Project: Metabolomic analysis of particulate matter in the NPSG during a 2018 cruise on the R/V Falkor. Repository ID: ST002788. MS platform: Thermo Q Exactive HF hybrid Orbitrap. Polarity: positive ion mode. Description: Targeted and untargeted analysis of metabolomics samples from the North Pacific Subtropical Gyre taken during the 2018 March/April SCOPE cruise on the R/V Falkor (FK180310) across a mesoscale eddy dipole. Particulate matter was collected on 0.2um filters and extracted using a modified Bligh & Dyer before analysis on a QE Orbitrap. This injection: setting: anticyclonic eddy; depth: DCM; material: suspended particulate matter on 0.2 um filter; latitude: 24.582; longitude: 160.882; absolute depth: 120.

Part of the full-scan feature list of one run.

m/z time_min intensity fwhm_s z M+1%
149.060 5.86 6.3e4 5 - -
255.123 5.88 2.0e5 325 - -
223.133 5.88 1.8e5 396 - -
366.212 5.88 1.8e5 182 - -
269.138 5.88 1.8e5 458 - -
306.155 5.88 1.3e5 321 - -
462.270 5.88 8.6e4 25 - -
394.207 5.88 8.4e4 13 - -
332.243 5.88 7.7e4 19 - -
244.118 5.88 7.4e4 12 - -
382.207 5.88 7.3e4 12 - -
113.071 5.88 7.2e4 26 - -
84.081 5.88 6.7e4 12 - -
343.211 5.88 6.0e4 6 - -
239.128 5.89 2.0e5 466 - -
257.138 5.89 1.9e5 234 - -
137.046 5.89 1.9e5 23 - -
209.154 5.89 1.0e5 447 - -
260.186 5.89 9.9e4 94 - -
202.108 5.89 9.8e4 138 - -
107.072 5.89 9.5e4 5 - -
222.149 5.89 8.7e4 38 - -
240.123 5.89 7.8e4 132 - -
297.132 5.89 7.7e4 29 - -
143.154 5.89 6.6e4 9 - -
359.206 5.89 6.6e4 19 - -
136.051 5.91 2.5e5 22 - -
320.170 5.91 2.0e5 433 - -
253.143 5.91 1.7e5 458 - -
329.158 5.91 1.6e5 235 - -
227.212 5.91 1.4e5 416 - -
396.223 5.91 1.1e5 125 - -
247.167 5.91 9.2e4 286 - -
98.069 5.91 9.1e4 109 - -
338.181 5.91 8.6e4 37 - -
271.116 5.91 8.5e4 219 - -
330.228 5.91 7.8e4 11 - -
243.159 5.91 7.8e4 119 - -
354.051 5.91 7.4e4 7 - -
313.144 5.91 7.2e4 5 - -
232.118 5.91 6.3e4 8 - -
167.118 5.91 6.1e4 7 - -
209.117 5.92 1.9e5 479 - -
164.057 5.92 1.8e5 30 - -
301.165 5.92 1.7e5 268 - -
183.113 5.92 1.0e5 103 - -
96.045 5.92 7.3e4 4 - -
267.122 5.92 6.5e4 51 - -
311.147 5.94 8.1e4 21 - -
159.117 5.94 7.7e4 44 - -
141.055 5.94 6.7e4 6 - -
222.134 5.95 1.9e5 23 - -
122.105 5.95 8.3e4 9 - -
321.211 5.95 7.8e4 27 - -
271.190 5.95 7.7e4 40 - -
141.031 5.98 1.2e5 55 - -
110.097 6.00 6.6e4 5 - -
319.195 6.01 8.1e4 38 - -
362.181 6.01 6.9e4 31 - -
313.996 6.03 7.3e4 22 - -
325.164 6.03 6.9e4 15 - -
71.050 6.03 5.6e4 8 - -
398.239 6.03 5.3e4 9 - -
341.196 6.04 1.2e5 450 - -
374.254 6.04 7.5e4 24 - -
227.092 6.04 7.4e4 19 - -
284.197 6.04 5.8e4 7 - -
363.221 6.06 7.0e4 28 - -
93.138 6.07 8.5e4 15 - -
284.149 6.07 7.1e4 38 - -
149.060 6.07 5.7e4 12 - -
234.134 6.09 2.4e5 433 - -
237.149 6.09 1.4e5 398 - -
196.097 6.09 1.2e5 325 - -
153.102 6.09 7.6e4 144 - -
221.154 6.09 6.0e4 8 - -
127.112 6.09 5.7e4 12 - -
143.154 6.09 5.6e4 4 - -
176.092 6.10 2.2e5 20 - -
137.060 6.10 7.7e4 43 - -
232.118 6.10 6.5e4 12 - -
259.154 6.10 6.4e4 14 - -
184.105 6.10 6.4e4 24 - -
205.097 6.10 6.3e4 9 - -
365.237 6.10 6.2e4 25 - -
241.154 6.12 1.2e5 309 - -
163.075 6.12 9.5e4 118 - -
149.133 6.12 7.7e4 154 - -
259.118 6.12 7.6e4 91 - -
200.128 6.12 7.5e4 39 - -
138.137 6.12 7.2e4 8 - -
256.155 6.12 7.1e4 7 - -
173.117 6.12 6.8e4 14 - -
155.070 6.13 2.3e5 478 - -
165.127 6.13 9.2e4 474 - -
253.180 6.13 8.7e4 143 - -
191.089 6.13 7.3e4 14 - -
142.123 6.13 6.8e4 27 - -
220.118 6.13 6.4e4 13 - -
354.051 6.13 6.1e4 8 - -
308.170 6.15 2.5e5 304 - -
195.102 6.15 1.6e5 479 - -
273.133 6.15 1.2e5 456 - -
297.132 6.15 7.6e4 25 - -
140.079 6.15 6.9e4 15 - -
188.071 6.15 6.8e4 9 - -
311.148 6.15 6.6e4 32 - -
243.207 6.15 6.4e4 11 - -
288.144 6.15 6.1e4 5 - -
116.119 6.15 5.5e4 9 - -
117.103 6.16 6.0e4 27 - -
97.040 6.18 6.2e4 26 - -
161.100 6.19 1.4e5 24 - -
208.116 6.19 6.8e4 14 - -
324.077 6.21 6.0e4 13 - -
90.056 6.22 5.9e4 6 - -
167.118 6.24 7.1e4 10 - -
325.164 6.25 5.4e4 9 - -
225.079 6.29 1.8e5 23 - -
278.211 6.29 5.8e4 4 - -
220.118 6.30 7.2e4 37 - -
299.185 6.30 6.7e4 34 - -
373.093 6.32 1.1e5 152 - -
91.030 6.32 7.8e4 138 - -
227.092 6.32 6.8e4 6 - -
161.133 6.32 6.3e4 9 - -
225.207 6.33 1.2e5 255 - -
300.181 6.33 8.4e4 57 - -
338.181 6.33 7.3e4 29 - -
82.053 6.35 5.7e4 7 - -
140.071 6.35 5.5e4 10 - -
147.092 6.38 7.5e4 47 - -
420.223 6.38 6.9e4 13 - -
113.071 6.38 6.0e4 27 - -
157.029 6.38 5.6e4 6 - -
218.103 6.39 7.0e4 73 - -
232.118 6.39 6.8e4 53 - -
106.066 6.41 8.9e4 327 - -
173.117 6.42 7.1e4 9 - -
329.196 6.42 6.3e4 18 - -
340.197 6.42 5.8e4 10 - -
203.092 6.47 7.3e4 18 - -
143.067 6.47 5.9e4 25 - -
244.093 6.48 9.2e4 15 - -
221.117 6.48 7.1e4 41 - -
147.081 6.48 6.2e4 20 - -
243.159 6.48 6.0e4 32 - -
103.087 6.53 7.5e4 53 - -
198.113 6.54 1.1e5 38 - -
144.085 6.54 9.9e4 13 - -
317.160 6.54 6.7e4 14 - -
84.081 6.54 6.7e4 24 - -
157.170 6.54 6.0e4 31 - -
146.081 6.56 2.2e5 79 - -
250.129 6.56 1.2e5 164 - -
161.096 6.56 1.0e5 477 - -
177.091 6.56 1.0e5 481 - -
394.208 6.56 7.1e4 20 - -
126.092 6.56 7.1e4 36 - -
141.054 6.56 6.5e4 12 - -
188.092 6.56 6.2e4 38 - -
256.155 6.56 6.1e4 20 - -
357.191 6.57 7.7e4 42 - -
278.196 6.57 6.7e4 27 - -
358.222 6.57 6.7e4 12 - -
462.270 6.57 6.6e4 12 - -
101.080 6.57 6.4e4 22 - -
89.071 6.59 9.4e4 215 - -
216.123 6.59 9.3e4 99 - -
111.040 6.59 7.3e4 38 - -
478.302 6.59 6.1e4 9 - -
103.051 6.60 7.2e4 15 - -
142.123 6.60 6.9e4 15 - -
464.286 6.60 6.8e4 22 - -
140.071 6.60 6.4e4 20 - -
329.196 6.60 5.7e4 5 - -
126.041 6.60 5.1e4 11 - -
127.050 6.62 1.5e5 63 - -
151.148 6.62 7.6e4 130 - -
210.088 6.62 7.2e4 10 - -
256.079 6.63 1.8e5 18 - -
138.028 6.63 1.0e5 21 - -
149.060 6.63 8.5e4 22 - -
146.154 6.65 5.5e4 6 - -
303.106 6.66 7.8e4 8 - -
271.190 6.66 6.4e4 19 - -
325.088 6.68 2.1e5 9 - -
216.107 6.68 1.2e5 16 - -
156.052 6.68 8.2e4 13 - -
200.112 6.68 6.7e4 7 - -
319.195 6.68 5.9e4 10 - -
110.035 6.69 1.2e5 17 - -
160.133 6.69 1.0e5 19 - -
190.013 6.69 8.7e4 15 - -
88.040 6.69 6.8e4 40 - -
259.077 6.69 6.6e4 5 - -
362.181 6.69 6.5e4 9 - -
173.117 6.69 6.5e4 6 - -
139.087 6.69 5.8e4 14 - -
153.041 6.71 1.4e5 14 - -
328.086 6.71 1.1e5 11 - -
294.155 6.71 8.5e4 133 - -
215.065 6.71 6.7e4 10 - -
222.149 6.71 6.5e4 13 - -
71.050 6.71 5.0e4 9 - -
111.067 6.75 5.6e4 6 - -
96.045 6.77 5.7e4 8 - -
289.165 6.77 5.5e4 15 - -
144.102 6.78 6.3e4 14 - -
147.092 6.80 6.4e4 7 - -
168.069 6.83 2.3e5 14 - -
214.107 6.83 8.4e4 140 - -
402.249 6.83 8.0e4 35 - -
295.190 6.83 7.1e4 107 - -
221.154 6.83 6.5e4 15 - -
137.984 6.83 5.9e4 30 - -
143.011 6.83 5.5e4 14 - -
103.956 6.84 8.9e4 86 - -
362.181 6.84 6.1e4 13 - -
182.081 6.84 5.3e4 6 - -
381.231 6.86 6.0e4 9 - -
161.133 6.86 5.7e4 5 - -
169.069 6.87 7.3e4 103 - -
268.155 6.89 5.9e4 12 - -
466.265 6.89 5.5e4 17 - -
343.174 6.89 5.3e4 7 - -
63.064 6.90 1.9e5 231 - -
206.139 6.90 1.5e5 24 - -
167.054 6.90 8.8e4 13 - -
319.195 6.90 5.9e4 6 - -
243.207 6.90 5.1e4 7 - -
189.123 6.92 8.9e4 16 - -
175.112 6.92 6.9e4 46 - -
324.077 6.92 6.6e4 15 - -
117.103 6.92 6.6e4 7 - -
184.105 6.92 6.1e4 8 - -
357.191 6.92 6.1e4 28 - -
122.032 6.92 5.8e4 12 - -
168.102 6.93 1.8e5 59 - -
174.096 6.93 6.8e4 11 - -
122.071 6.93 5.8e4 35 - -
96.045 6.95 6.3e4 24 - -
139.086 6.95 5.8e4 15 - -
144.085 6.96 1.6e5 15 - -
432.259 6.96 7.6e4 29 - -
140.071 6.96 6.6e4 10 - -
149.060 6.96 5.9e4 9 - -
140.021 6.98 1.1e5 136 - -
388.233 6.98 7.4e4 35 - -
85.029 6.98 7.1e4 17 - -
143.067 6.98 6.9e4 32 - -
173.081 6.98 6.0e4 17 - -
331.175 6.98 5.4e4 14 - -
143.070 7.01 8.5e4 120 - -
125.045 7.01 8.0e4 79 - -
125.130 7.01 7.2e4 14 - -
227.092 7.01 6.4e4 44 - -
101.079 7.01 6.2e4 10 - -
281.175 7.01 5.7e4 14 - -
235.133 7.01 5.5e4 11 - -
158.154 7.03 1.9e5 100 - -
87.092 7.03 1.8e5 187 - -
194.085 7.03 1.2e5 170 - -
228.135 7.03 1.2e5 13 - -
169.050 7.03 9.0e4 142 - -
222.149 7.03 7.5e4 20 - -
244.118 7.03 7.3e4 17 - -
299.185 7.03 7.1e4 56 - -
381.231 7.03 6.9e4 10 - -
203.092 7.03 6.9e4 40 - -
269.011 7.03 6.4e4 24 - -
113.071 7.03 6.1e4 50 - -
123.085 7.04 8.4e4 10 - -
127.112 7.04 5.5e4 16 - -
225.021 7.06 1.0e5 86 - -
124.038 7.06 7.4e4 54 - -
73.077 7.06 6.6e4 33 - -
87.056 7.06 6.1e4 17 - -
116.002 7.06 6.0e4 15 - -
338.181 7.06 6.0e4 5 - -
278.211 7.06 5.5e4 6 - -
166.071 7.07 1.1e5 98 - -
147.984 7.07 9.4e4 89 - -
111.040 7.07 7.3e4 16 - -
142.123 7.07 6.2e4 10 - -
119.069 7.07 5.3e4 9 - -
215.092 7.09 1.2e5 162 - -
199.042 7.09 1.1e5 45 - -
155.982 7.09 1.1e5 54 - -
313.000 7.09 7.2e4 40 - -
239.021 7.09 6.7e4 29 - -
313.044 7.09 5.3e4 13 - -
367.094 7.10 1.7e5 113 - -
198.124 7.10 1.7e5 15 - -
322.222 7.10 6.7e4 19 - -
358.222 7.10 5.9e4 32 - -
147.080 7.10 5.6e4 16 - -
111.067 7.10 5.6e4 9 - -
140.071 7.10 5.6e4 5 - -
147.092 7.10 5.4e4 12 - -
319.195 7.10 5.4e4 11 - -
396.037 7.10 5.2e4 9 - -
329.196 7.12 6.0e4 16 - -
84.081 7.12 5.9e4 25 - -
160.133 7.13 1.2e5 22 - -
184.097 7.13 7.8e4 115 - -
163.033 7.13 7.4e4 67 - -
289.164 7.13 6.5e4 5 - -
183.029 7.15 1.6e5 54 - -
172.181 7.16 7.3e4 98 - -
98.097 7.16 5.8e4 18 - -
182.077 7.18 1.3e5 70 - -
354.051 7.18 7.6e4 27 - -
300.181 7.18 6.4e4 72 - -
103.087 7.18 6.4e4 38 - -
84.012 7.18 6.3e4 50 - -
271.190 7.18 5.5e4 5 - -
213.112 7.19 1.6e5 79 - -
126.041 7.19 7.0e4 65 - -
184.105 7.19 6.5e4 20 - -
173.081 7.19 6.2e4 58 - -
123.117 7.21 2.1e5 68 - -
128.071 7.21 1.0e5 152 - -
273.170 7.21 9.0e4 66 - -
90.056 7.21 8.0e4 89 - -
140.107 7.21 7.5e4 140 - -
167.118 7.21 6.0e4 20 - -
167.143 7.21 5.7e4 54 - -
268.155 7.22 7.4e4 37 - -
157.029 7.22 7.2e4 68 - -
344.207 7.22 7.1e4 29 - -
244.118 7.22 6.6e4 52 - -
185.154 7.22 6.4e4 29 - -
284.149 7.22 6.1e4 16 - -
147.092 7.22 5.7e4 7 - -
278.211 7.22 5.6e4 11 - -
111.040 7.24 7.9e4 55 - -
230.175 7.25 5.5e4 6 - -
183.138 7.27 9.3e4 160 - -
191.107 7.27 7.5e4 66 - -
267.122 7.27 6.7e4 10 - -
221.117 7.27 6.7e4 45 - -
175.112 7.27 6.5e4 29 - -
126.091 7.27 6.5e4 13 - -
178.107 7.28 1.4e5 17 - -
156.079 7.28 9.5e4 12 - -
327.180 7.28 7.1e4 64 - -
243.159 7.28 6.0e4 25 - -
101.079 7.28 5.3e4 15 - -
107.049 7.28 5.3e4 5 - -
128.082 7.28 5.2e4 10 - -
179.054 7.28 5.1e4 10 - -
197.117 7.30 2.1e5 102 - -
272.186 7.30 7.3e4 46 - -
243.207 7.30 4.9e4 8 - -
84.045 7.31 1.7e5 17 - -
231.123 7.31 1.0e5 435 - -
237.112 7.31 6.5e4 18 - -
331.175 7.31 6.5e4 24 - -
211.080 7.33 6.2e4 5 - -
172.072 7.34 2.5e5 15 - -
129.066 7.34 8.1e4 26 - -
258.170 7.34 5.4e4 15 - -
127.112 7.36 5.8e4 4 - -
344.207 7.36 5.7e4 13 - -
155.045 7.36 5.5e4 8 - -
362.181 7.36 5.0e4 5 - -
223.064 7.37 8.6e4 13 - -
169.127 7.37 6.2e4 16 - -
288.862 7.37 6.1e4 9 - -
124.112 7.37 5.6e4 7 - -
143.107 7.37 4.9e4 7 - -
159.117 7.39 6.7e4 39 - -
218.103 7.39 6.2e4 39 - -
259.154 7.39 6.0e4 25 - -
192.123 7.39 5.2e4 30 - -
366.051 7.40 8.7e4 15 - -
183.113 7.40 6.8e4 52 - -
172.116 7.42 1.1e5 134 - -
373.095 7.42 1.1e5 19 - -
318.155 7.42 7.0e4 25 - -
142.123 7.42 5.4e4 10 - -
205.122 7.43 5.5e4 5 - -
222.149 7.43 5.5e4 7 - -
152.082 7.45 6.6e4 56 - -
117.103 7.45 5.2e4 13 - -
181.127 7.48 2.2e5 24 - -
226.983 7.48 1.7e5 33 - -
207.068 7.48 9.4e4 13 - -
207.138 7.48 8.2e4 45 - -
243.993 7.48 7.7e4 25 - -
185.154 7.48 6.7e4 13 - -
289.165 7.48 6.6e4 20 - -
395.759 7.48 6.2e4 15 - -
171.065 7.49 1.4e5 308 - -
76.103 7.49 1.0e5 14 - -
399.755 7.49 7.1e4 18 - -
260.186 7.49 6.3e4 8 - -
88.040 7.49 6.1e4 33 - -
140.071 7.49 5.8e4 44 - -
